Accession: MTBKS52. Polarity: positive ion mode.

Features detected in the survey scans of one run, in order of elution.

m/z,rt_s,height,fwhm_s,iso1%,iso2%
141.965,444,5.1e1,20,-,-
100.511,444,1.4e1,3,-,-
169.976,445,1.7e1,4,-,-
258.877,445,1.3e1,5,-,-
149.952,445,8.1e0,5,-,-
140.960,445,5.1e0,4,-,-
117.966,446,7.1e0,6,-,-
101.513,446,6.1e0,4,-,-
110.024,447,2.4e1,15,-,-
100.014,447,7.1e0,6,-,-
139.990,448,1.9e1,16,-,-
184.982,448,8.1e0,5,-,-
143.040,448,6.0e0,4,-,-
112.020,449,3.6e1,26,-,-
116.979,449,6.1e0,3,-,-
147.119,451,2.2e1,5,-,-
182.969,451,2.0e1,7,-,-
127.972,452,9.1e0,3,-,-
111.524,452,9.1e0,3,-,-
165.129,452,2.9e1,7,-,-
145.930,453,1.2e1,4,-,-
211.129,453,1.2e1,5,-,-
259.196,454,8.1e0,3,-,-
177.126,454,2.0e1,7,-,-
307.073,455,4.8e1,5,-,-
100.020,455,6.1e0,7,-,-
385.150,455,4.6e1,3,-,-
267.059,455,1.8e1,5,-,-
362.264,456,1.1e1,3,-,-
113.020,456,5.5e0,7,-,-
266.054,456,4.3e1,7,-,-
149.137,456,3.0e1,6,-,-
111.986,456,2.6e1,5,-,-
100.513,457,1.8e1,8,-,-
387.155,457,3.1e1,7,-,-
366.137,458,4.3e1,7,-,-
159.118,458,2.1e1,5,-,-
143.041,458,1.2e1,3,-,-
171.991,458,1.0e1,5,-,-
367.121,458,9.3e0,4,-,-
133.105,459,2.2e1,6,-,-
251.069,460,7.9e0,4,-,-
114.973,460,1.2e1,11,-,-
159.964,461,1.1e1,5,-,-
111.522,461,6.9e0,5,-,-
153.993,461,6.1e0,4,-,-
135.121,461,2.4e1,7,-,-
273.070,461,2.3e1,5,-,-
749.238,461,6.1e0,7,-,-
267.101,462,3.6e1,6,-,-
102.018,462,2.1e1,7,-,-
453.256,462,2.8e1,6,31,-
198.157,462,1.6e1,6,-,-
123.079,462,1.0e1,3,-,-
271.073,463,5.7e1,8,-,-
162.138,463,3.7e1,5,-,-
237.140,463,2.7e1,4,-,-
102.096,463,7.1e0,6,-,-
126.963,463,6.1e0,3,-,-
130.009,463,1.9e1,5,-,-
162.134,464,3.8e1,3,-,-
277.091,464,1.1e1,5,-,-
107.088,464,8.1e0,7,-,-
236.074,464,6.1e0,4,-,-
121.106,464,1.2e1,3,-,-
272.077,464,9.1e0,4,-,-
169.982,465,1.4e1,4,-,-
111.990,466,2.4e1,3,-,-
115.970,466,2.1e1,11,-,-
171.991,466,1.5e1,3,-,-
113.020,466,7.1e0,8,-,-
141.964,467,3.9e1,2,-,-
158.004,467,3.1e1,6,-,-
169.977,468,1.6e1,5,-,-
159.967,468,1.4e1,5,-,-
127.968,468,7.1e0,7,-,-
112.968,468,1.6e1,6,-,-
111.522,468,1.3e1,7,-,-
130.007,470,1.5e1,4,-,-
201.010,470,6.1e0,3,-,-
128.954,471,5.0e1,7,-,-
100.512,471,1.8e1,7,-,-
158.002,471,3.6e1,2,-,-
171.995,471,2.0e1,4,-,-
184.982,471,1.1e1,5,-,-
552.307,471,6.1e0,4,-,-
141.967,472,4.5e1,3,-,-
682.217,472,9.8e0,5,-,-
154.990,473,1.9e1,9,-,-
679.229,473,1.6e1,2,-,-
111.988,473,2.6e1,4,-,-
131.971,473,8.1e0,3,-,-
241.881,474,1.3e1,6,-,-
249.053,474,1.0e1,6,-,-
169.982,474,2.1e1,6,-,-
257.219,474,1.9e1,5,-,-
154.982,474,1.4e1,5,-,-
171.990,474,1.3e1,5,-,-
143.960,474,1.2e1,9,-,-
641.196,474,1.0e1,3,-,-
141.964,475,4.1e1,4,-,-
158.006,475,4.1e1,7,-,-
114.974,475,1.6e1,8,-,-
607.273,475,3.2e1,8,-,-
513.257,475,1.4e1,6,-,-
223.980,475,6.1e0,5,-,-
283.234,476,2.0e1,4,-,-
100.017,476,7.1e0,3,-,-
301.241,477,4.6e1,10,-,-
638.203,477,5.2e1,6,-,-
100.515,477,1.5e1,3,-,-
679.218,477,1.1e1,7,-,-
550.273,478,5.9e1,6,33,-
531.265,478,3.4e1,7,-,-
112.965,478,2.0e1,6,-,-
113.019,478,6.1e0,6,-,-
638.190,478,5.4e1,4,50,-
110.023,478,2.4e1,27,-,-
111.983,478,2.2e1,4,-,-
143.051,478,9.1e0,3,-,-
111.522,479,1.4e1,6,-,-
531.254,480,2.6e1,3,-,-
126.965,480,8.1e0,2,-,-
141.961,480,3.5e1,5,-,-
169.977,480,1.8e1,5,-,-
640.200,480,1.4e1,5,-,-
112.957,480,1.0e1,6,-,-
171.145,481,6.1e0,3,-,-
130.012,482,2.4e1,21,-,-
102.019,482,1.8e1,10,-,-
111.525,482,1.0e1,5,-,-
111.989,483,2.5e1,6,-,-
153.978,483,8.3e0,3,-,-
115.970,484,1.7e1,6,-,-
110.024,484,2.4e1,4,-,-
154.988,486,1.7e1,6,-,-
113.016,487,7.1e0,5,-,-
128.958,487,5.3e1,8,-,-
141.964,487,3.9e1,7,-,-
110.021,487,2.6e1,11,-,-
126.961,488,1.2e1,6,-,-
110.526,488,6.1e0,7,-,-
158.003,489,3.8e1,28,-,-
199.982,491,5.5e0,4,-,-
144.985,492,6.1e0,4,-,-
101.077,493,6.1e0,4,-,-
250.175,493,1.1e1,4,-,-
141.962,494,4.1e1,7,-,-
186.956,495,5.1e1,54,-,-
131.972,495,6.1e0,6,-,-
211.164,496,1.1e1,6,-,-
112.961,496,2.1e1,13,-,-
139.991,496,1.6e1,12,-,-
182.972,496,1.5e1,6,-,-
184.985,497,1.3e1,4,-,-
159.964,497,1.2e1,3,-,-
113.012,497,8.5e0,3,-,-
127.966,497,6.7e0,5,-,-
111.526,497,1.2e1,8,-,-
111.985,499,2.1e1,4,-,-
171.993,500,1.6e1,13,-,-
130.011,500,2.6e1,12,-,-
143.958,500,9.6e0,5,-,-
229.203,500,7.7e0,3,-,-
126.957,501,6.1e0,5,-,-
250.171,501,1.5e1,3,-,-
143.042,501,8.1e0,7,-,-
112.023,502,3.2e1,8,-,-
112.520,502,7.1e0,6,-,-
169.974,503,1.4e1,5,-,-
110.020,503,2.2e1,3,-,-
184.977,504,1.5e1,6,-,-
130.015,504,1.6e1,10,-,-
110.525,504,8.1e0,5,-,-
102.020,505,1.6e1,4,-,-
144.988,505,5.9e0,3,-,-
101.079,506,1.2e1,4,-,-
141.963,507,4.7e1,10,13,-
100.513,507,2.3e1,14,-,-
111.989,508,2.6e1,7,-,-
111.526,508,1.5e1,10,-,-
186.954,509,4.4e1,8,-,-
236.937,509,8.1e0,3,-,-
258.879,509,9.1e0,6,-,-
114.968,510,1.2e1,3,-,-
139.992,511,1.8e1,11,-,-
115.970,511,2.0e1,5,-,-
102.017,512,1.5e1,4,-,-
137.988,512,9.2e0,5,-,-
149.950,512,7.1e0,5,-,-
112.963,513,1.8e1,5,-,-
141.961,513,4.5e1,9,-,-
111.522,514,1.6e1,7,-,-
144.993,514,5.1e0,3,-,-
186.959,516,4.1e1,9,-,-
130.010,516,1.5e1,4,-,-
112.520,516,8.1e0,10,-,-
100.018,516,6.6e0,4,-,-
130.015,516,2.2e1,8,-,-
113.014,516,6.1e0,5,-,-
111.985,518,2.0e1,4,-,-
171.999,518,1.3e1,4,-,-
102.021,519,1.4e1,7,-,-
143.966,519,1.4e1,4,-,-
140.997,520,8.1e0,4,-,-
139.989,521,1.9e1,13,-,-
141.962,521,4.7e1,17,13,-
126.962,522,7.1e0,6,-,-
169.979,522,1.2e1,3,-,-
112.525,523,9.1e0,10,-,-
158.005,523,4.6e1,23,-,-
159.961,523,1.2e1,5,-,-
144.985,523,7.1e0,6,-,-
117.936,524,6.1e0,4,-,-
111.527,524,1.4e1,7,-,-
156.965,525,1.1e1,3,-,-
111.985,525,1.9e1,5,-,-
125.969,525,9.1e0,3,-,-
115.973,526,1.9e1,5,-,-
143.962,527,1.1e1,6,-,-
111.524,527,1.3e1,10,-,-
115.968,528,2.3e1,8,-,-
130.011,528,2.2e1,8,-,-
169.980,528,2.1e1,4,-,-
113.015,528,1.2e1,6,-,-
140.989,528,1.0e1,3,-,-
114.973,529,1.2e1,4,-,-
138.980,529,7.6e0,2,-,-
155.982,529,7.1e0,5,-,-
184.986,529,1.4e1,5,-,-
110.025,530,2.1e1,9,-,-
159.968,530,1.3e1,4,-,-
142.968,530,8.8e0,4,-,-
116.974,531,8.1e0,5,-,-
139.992,531,2.1e1,15,-,-
184.980,532,1.2e1,5,-,-
143.967,532,1.3e1,5,-,-
143.046,532,8.1e0,6,-,-
100.020,532,6.4e0,6,-,-
186.956,533,4.3e1,3,-,-
102.018,533,1.8e1,16,-,-
158.007,534,2.9e1,3,-,-
113.019,534,9.7e0,12,-,-
100.515,534,1.8e1,12,-,-
114.973,534,1.3e1,4,-,-
171.989,535,1.9e1,6,-,-
111.525,535,1.8e1,5,-,-
275.190,535,1.7e1,6,-,-
112.520,535,1.0e1,5,-,-
128.955,535,5.3e1,9,-,-
112.967,535,1.6e1,6,-,-
176.976,536,6.1e0,7,-,-
141.963,538,4.4e1,8,-,-
241.880,538,1.5e1,7,-,-
165.992,538,9.1e0,4,-,-
199.976,538,6.1e0,3,-,-
111.985,538,2.5e1,7,-,-
100.014,539,6.1e0,5,-,-
291.184,539,6.1e0,5,-,-
137.993,539,6.1e0,4,-,-
140.968,539,5.8e0,4,-,-
112.524,540,1.2e1,6,-,-
101.514,540,8.1e0,4,-,-
149.946,540,6.1e0,3,-,-
159.970,540,1.3e1,5,-,-
115.966,541,1.6e1,9,-,-
153.986,541,7.7e0,6,-,-
130.015,541,2.8e1,3,-,-
279.227,541,1.5e1,4,-,-
140.996,542,1.0e1,10,-,-
186.959,542,4.1e1,10,-,-
158.006,542,3.4e1,7,-,-
126.962,542,6.1e0,5,-,-
186.952,543,3.5e1,5,-,-
434.218,543,1.5e1,4,-,-
147.067,543,7.8e0,6,-,-
795.275,543,2.3e1,4,-,-
100.513,543,1.7e1,4,-,-
113.014,543,9.1e0,7,-,-
163.080,543,8.1e0,8,-,-
114.974,544,1.3e1,2,-,-
288.268,544,1.1e1,5,-,-
474.216,545,4.9e1,4,-,-
143.045,545,9.1e0,8,-,-
149.020,545,8.1e0,6,-,-
281.096,546,2.7e1,6,-,-
267.114,546,4.3e1,11,-,-
419.207,546,4.3e1,6,-,-
143.966,546,1.5e1,6,-,-
223.997,546,6.7e0,3,-,-
106.083,546,6.1e0,3,-,-
130.012,547,1.5e1,6,-,-
100.516,547,1.5e1,4,-,-
145.932,547,9.1e0,5,-,-
112.516,547,8.1e0,5,-,-
139.990,547,2.5e1,9,-,-
369.151,547,2.0e1,3,-,-
154.984,547,1.9e1,4,-,-
128.955,548,5.2e1,41,-,-
796.279,548,1.6e1,4,-,-
474.220,548,4.7e1,7,-,-
156.968,548,1.3e1,5,-,-
177.058,548,5.4e0,4,-,-
121.069,549,5.3e1,11,-,-
186.956,549,3.9e1,4,-,-
147.063,549,1.7e1,4,-,-
112.960,549,1.5e1,4,-,-
116.981,549,6.1e0,4,-,-
102.091,549,5.8e0,6,-,-
386.201,549,5.4e0,4,-,-
404.186,550,5.7e1,10,-,-
281.091,550,2.2e1,4,-,-
487.081,550,1.9e1,5,-,-
184.982,550,1.7e1,6,-,-
113.021,550,9.1e0,4,-,-
142.971,550,7.1e0,4,-,-
222.048,550,5.6e0,3,-,-
169.977,550,1.6e1,7,-,-
101.074,550,9.1e0,4,-,-
115.970,551,1.7e1,10,-,-
111.525,552,1.7e1,5,-,-
241.888,552,1.2e1,4,-,-
141.966,552,4.1e1,17,-,-
144.981,552,7.1e0,4,-,-
112.518,553,5.9e0,5,-,-
112.020,554,5.0e1,42,-,-
141.963,554,4.2e1,4,-,-
116.979,554,6.1e0,4,-,-
154.993,556,1.6e1,8,-,-
111.987,557,1.9e1,5,-,-
165.988,557,1.0e1,3,-,-
114.972,557,1.0e1,5,-,-
102.015,558,8.1e0,4,-,-
100.016,558,8.1e0,6,-,-
186.955,558,4.7e1,21,-,-
113.017,558,1.1e1,7,-,-
149.958,559,6.1e0,5,-,-
158.004,560,3.2e1,5,-,-
143.960,560,1.8e1,2,-,-
169.983,560,1.6e1,4,-,-
171.993,560,1.5e1,7,-,-
124.955,560,5.1e0,3,-,-
111.522,561,1.7e1,4,-,-
143.038,561,1.0e1,8,-,-
303.873,561,9.1e0,3,-,-
139.991,561,2.5e1,9,-,-
163.993,561,7.1e0,7,-,-
158.006,562,3.8e1,12,-,-
169.975,562,1.6e1,3,-,-
130.014,563,1.9e1,8,-,-
111.989,563,1.8e1,8,-,-
156.973,564,1.6e1,4,-,-
142.959,565,8.1e0,3,-,-
153.132,565,6.1e0,5,-,-
143.961,566,1.5e1,3,-,-
236.934,566,1.0e1,6,-,-
110.022,566,3.3e1,66,-,-
100.514,566,1.9e1,23,-,-
228.272,567,1.1e1,3,-,-
165.981,567,6.9e0,4,-,-
159.963,568,1.3e1,7,-,-
100.015,568,6.1e0,8,-,-
158.002,569,3.6e1,10,-,-
112.964,569,2.0e1,5,-,-
117.939,569,1.0e1,4,-,-
184.988,569,1.0e1,4,-,-
147.963,569,6.1e0,7,-,-
102.036,570,8.9e0,4,-,-
143.960,570,1.9e1,7,-,-
182.977,570,1.9e1,6,-,-
241.876,570,1.5e1,8,-,-
112.519,571,7.5e0,11,-,-
100.015,571,6.1e0,8,-,-
303.876,571,1.1e1,4,-,-
236.942,571,8.1e0,4,-,-
101.076,571,7.1e0,10,-,-
115.971,572,2.2e1,15,-,-
102.016,572,1.2e1,5,-,-
111.524,572,2.0e1,10,-,-
110.021,573,2.4e1,7,-,-
130.014,574,1.8e1,16,-,-
113.019,574,8.1e0,4,-,-
100.513,575,2.2e1,8,-,-
116.981,575,7.1e0,4,-,-
130.972,576,4.4e1,7,-,-
111.992,577,2.2e1,4,-,-
100.012,577,7.1e0,2,-,-
169.978,577,1.8e1,4,-,-
137.965,579,7.8e0,5,-,-
138.987,579,7.1e0,4,-,-
111.986,579,2.2e1,7,-,-
101.076,579,7.1e0,10,-,-
275.198,580,1.2e1,5,-,-
156.982,580,8.7e0,5,-,-
110.024,580,2.7e1,13,-,-
165.986,580,7.9e0,11,-,-
143.046,581,9.9e0,7,-,-
117.966,581,6.1e0,4,-,-
110.524,581,9.2e0,4,-,-
112.518,582,1.0e1,5,-,-
